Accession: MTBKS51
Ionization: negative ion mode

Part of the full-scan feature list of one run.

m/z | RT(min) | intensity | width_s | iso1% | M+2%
102.950 | 9.83 | 2.2e1 | 26 | - | -
161.862 | 9.83 | 1.8e1 | 4 | - | -
179.841 | 9.83 | 1.2e1 | 4 | - | -
118.992 | 9.83 | 9.5e0 | 6 | - | -
405.278 | 9.83 | 5.3e0 | 5 | - | -
189.858 | 9.83 | 4.1e0 | 3 | - | -
125.875 | 9.84 | 3.9e1 | 6 | - | -
168.840 | 9.84 | 3.0e1 | 4 | - | -
164.841 | 9.84 | 2.0e1 | 5 | - | -
134.897 | 9.85 | 2.1e1 | 8 | - | -
127.872 | 9.86 | 3.4e1 | 17 | - | -
183.016 | 9.86 | 1.3e1 | 9 | - | -
114.936 | 9.87 | 1.3e1 | 7 | - | -
172.833 | 9.88 | 5.6e1 | 8 | - | -
117.927 | 9.88 | 2.3e1 | 17 | - | -
143.862 | 9.88 | 8.3e0 | 5 | - | -
112.985 | 9.88 | 8.1e0 | 8 | - | -
104.913 | 9.88 | 5.1e0 | 3 | - | -
170.836 | 9.89 | 5.5e1 | 3 | - | -
199.805 | 9.89 | 3.7e1 | 12 | - | -
115.920 | 9.89 | 3.3e1 | 21 | - | -
316.731 | 9.90 | 9.5e0 | 4 | - | -
125.873 | 9.91 | 4.2e1 | 11 | - | -
123.903 | 9.91 | 5.1e0 | 6 | - | -
100.933 | 9.92 | 1.9e1 | 11 | - | -
138.870 | 9.92 | 7.4e0 | 3 | - | -
173.886 | 9.92 | 5.1e0 | 3 | - | -
123.875 | 9.93 | 6.8e0 | 4 | - | -
170.833 | 9.94 | 5.3e1 | 8 | - | -
161.866 | 9.94 | 1.3e1 | 3 | - | -
206.970 | 9.95 | 8.1e0 | 9 | - | -
162.839 | 9.96 | 5.5e1 | 11 | - | -
176.827 | 9.96 | 7.1e0 | 10 | - | -
101.938 | 9.96 | 5.8e0 | 4 | - | -
143.865 | 9.97 | 1.2e1 | 6 | - | -
118.988 | 9.97 | 8.1e0 | 4 | - | -
134.991 | 9.97 | 6.8e0 | 5 | - | -
195.811 | 10.00 | 5.7e1 | 29 | - | -
485.280 | 10.00 | 1.2e1 | 5 | - | -
241.796 | 10.00 | 6.1e0 | 4 | - | -
